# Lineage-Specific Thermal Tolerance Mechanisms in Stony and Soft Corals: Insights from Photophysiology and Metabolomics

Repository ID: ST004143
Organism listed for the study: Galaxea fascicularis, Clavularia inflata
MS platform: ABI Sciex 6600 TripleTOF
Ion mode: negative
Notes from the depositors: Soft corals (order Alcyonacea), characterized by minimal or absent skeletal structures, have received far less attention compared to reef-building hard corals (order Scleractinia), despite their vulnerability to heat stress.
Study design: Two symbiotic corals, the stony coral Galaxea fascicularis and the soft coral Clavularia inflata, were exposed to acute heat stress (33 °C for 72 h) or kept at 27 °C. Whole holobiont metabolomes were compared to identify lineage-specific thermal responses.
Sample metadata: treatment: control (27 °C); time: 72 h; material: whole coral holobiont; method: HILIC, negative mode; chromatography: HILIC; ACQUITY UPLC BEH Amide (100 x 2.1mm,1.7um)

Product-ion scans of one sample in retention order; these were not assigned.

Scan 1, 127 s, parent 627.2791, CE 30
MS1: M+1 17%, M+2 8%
- top, over 50%: 627.2853
- low, up to 5%: 61.9895; 84.0070; 111.0448; 252.0539; 328.2330; 551.1824

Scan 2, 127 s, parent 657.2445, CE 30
- top, over 50%: 577.2440

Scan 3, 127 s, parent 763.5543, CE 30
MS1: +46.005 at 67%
- top, over 50%: 303.2334; 689.4354
- high, 20 to 50%: 437.2931; 560.4690; 681.4830; 689.4520
- mid, 5 to 20%: 477.2896; 610.1976; 703.5156; 736.4989

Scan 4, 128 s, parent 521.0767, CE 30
- top, over 50%: 293.2458
- high, 20 to 50%: 436.2910; 479.3167
- mid, 5 to 20%: 126.0473; 153.0645; 155.1008; 157.9961; 175.0600; 273.1053; 303.2287; 436.2687

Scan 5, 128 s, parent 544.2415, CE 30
- top, over 50%: 253.0934; 254.0957; 289.1814; 462.2964
- high, 20 to 50%: 129.0530; 162.0452; 172.0108; 308.2011; 310.0892
- mid, 5 to 20%: 290.1762; 290.1941

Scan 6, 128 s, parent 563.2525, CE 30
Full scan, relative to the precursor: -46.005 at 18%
- top, over 50%: 61.9906; 253.0954

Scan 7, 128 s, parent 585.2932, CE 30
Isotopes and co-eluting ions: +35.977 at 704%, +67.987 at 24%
- top, over 50%: 253.0921
- high, 20 to 50%: 289.1765
- mid, 5 to 20%: 59.0126; 61.9893; 112.0470; 235.0811; 271.1682; 281.2435; 289.1909; 509.2104
- low, up to 5%: 295.1069

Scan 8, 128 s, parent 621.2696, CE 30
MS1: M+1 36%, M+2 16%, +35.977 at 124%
- top, over 50%: 577.2469
- mid, 5 to 20%: 594.3716
- low, up to 5%: 327.2347; 513.2559; 547.3464

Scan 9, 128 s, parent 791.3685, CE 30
- top, over 50%: 577.2469; 717.5435
- high, 20 to 50%: 594.3635; 621.3948
- mid, 5 to 20%: 303.2429; 709.5097; 716.5262
- low, up to 5%: 303.2257

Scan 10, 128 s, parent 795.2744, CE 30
- top, over 50%: 577.2503
- high, 20 to 50%: 173.0051

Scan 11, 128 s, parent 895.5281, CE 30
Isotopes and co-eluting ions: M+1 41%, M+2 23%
- top, over 50%: 722.5117
- high, 20 to 50%: 821.5902
- mid, 5 to 20%: 722.5508; 895.5276
- low, up to 5%: 720.4984

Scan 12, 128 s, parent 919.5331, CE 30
- top, over 50%: 746.5125; 919.5283
- high, 20 to 50%: 301.2146; 751.5802; 892.6381
- mid, 5 to 20%: 746.4856

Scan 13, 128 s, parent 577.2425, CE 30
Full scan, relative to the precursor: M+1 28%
- top, over 50%: 577.2508
- high, 20 to 50%: 513.2459
- mid, 5 to 20%: 299.0387; 462.3023; 486.2263; 550.3208
- low, up to 5%: 243.1770; 253.0897; 263.1730; 287.1683; 326.1958; 339.0688; 360.1544; 390.1830; 390.2166; 436.2840; 462.2870; 468.2411; 478.2914; 562.2130

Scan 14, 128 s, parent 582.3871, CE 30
- top, over 50%: 508.3423
- high, 20 to 50%: 283.2601; 481.3114
- mid, 5 to 20%: 59.0148; 305.2471; 463.3106; 523.3306
- low, up to 5%: 61.9871; 155.0824; 196.0264; 224.0648; 508.3801; 523.3105

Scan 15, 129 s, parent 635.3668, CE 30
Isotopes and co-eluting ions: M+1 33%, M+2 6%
- top, over 50%: 608.3578; 635.3656
- mid, 5 to 20%: 462.2890
- low, up to 5%: 283.2648; 437.2684; 555.2910; 558.3222; 576.3156; 576.3405

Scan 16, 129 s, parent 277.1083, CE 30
- top, over 50%: 61.9878; 109.0293; 149.0417

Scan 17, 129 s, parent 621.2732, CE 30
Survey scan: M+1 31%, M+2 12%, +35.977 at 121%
- top, over 50%: 577.2482
- mid, 5 to 20%: 513.2486; 594.3799
- low, up to 5%: 328.2340; 486.2191; 547.3448

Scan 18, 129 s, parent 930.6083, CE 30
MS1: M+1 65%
- top, over 50%: 856.5748
- mid, 5 to 20%: 327.2315; 930.6165
- low, up to 5%: 778.5752; 811.5103; 811.5321; 856.5211

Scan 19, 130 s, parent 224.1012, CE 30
- top, over 50%: 59.0133; 71.0150; 96.9570; 143.0378

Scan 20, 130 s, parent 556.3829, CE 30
- top, over 50%: 455.2982

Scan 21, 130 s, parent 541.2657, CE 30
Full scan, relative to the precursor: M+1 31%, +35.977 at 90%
- top, over 50%: 305.1757
- high, 20 to 50%: 253.0914
- mid, 5 to 20%: 287.1616
- low, up to 5%: 89.0222; 161.0457; 225.1656; 243.1710; 293.0896; 305.2325

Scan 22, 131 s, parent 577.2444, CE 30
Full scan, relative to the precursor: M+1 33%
- top, over 50%: 555.2849; 577.2418
- high, 20 to 50%: 486.2408; 513.2471
- mid, 5 to 20%: 253.0896; 299.0358; 424.1582; 462.2930; 478.2866; 486.2122; 514.3019; 550.2901; 550.3117
- low, up to 5%: 166.0160

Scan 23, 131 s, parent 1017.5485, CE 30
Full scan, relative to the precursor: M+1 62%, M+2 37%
- top, over 50%: 655.3370; 681.3506; 957.5485
- high, 20 to 50%: 301.2130; 397.1422; 673.3430; 699.3562
- mid, 5 to 20%: 275.2025; 379.1184; 700.3808
- low, up to 5%: 379.1319; 699.3902

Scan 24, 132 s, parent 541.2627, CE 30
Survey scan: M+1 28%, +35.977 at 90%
- top, over 50%: 305.1754
- high, 20 to 50%: 253.0916
- mid, 5 to 20%: 161.1297; 287.1637; 541.2703
- low, up to 5%: 75.0083; 89.0226; 142.9892; 161.0424; 225.1621; 243.1765; 293.0898

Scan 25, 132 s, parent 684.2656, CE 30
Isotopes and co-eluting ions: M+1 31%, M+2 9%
- top, over 50%: 577.2462
- low, up to 5%: 61.9889; 621.2711; 684.2673

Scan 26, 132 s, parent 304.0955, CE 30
- top, over 50%: 152.0385; 259.0622; 287.0626
- high, 20 to 50%: 61.9898; 96.9576
- mid, 5 to 20%: 258.0578

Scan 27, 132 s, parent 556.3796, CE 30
- top, over 50%: 455.2998
- high, 20 to 50%: 437.2864

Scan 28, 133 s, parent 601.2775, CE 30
- top, over 50%: 305.1747; 601.2687
- high, 20 to 50%: 253.0925
- mid, 5 to 20%: 161.0455; 243.1759; 287.1609; 388.1238; 557.2426
- low, up to 5%: 97.0302; 111.0462

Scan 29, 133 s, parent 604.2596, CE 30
- top, over 50%: 61.9899
- high, 20 to 50%: 253.0931; 290.1873
- mid, 5 to 20%: 254.0967; 307.1899; 308.1930

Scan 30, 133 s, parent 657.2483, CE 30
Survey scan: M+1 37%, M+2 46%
- top, over 50%: 577.2455
- low, up to 5%: 513.2468
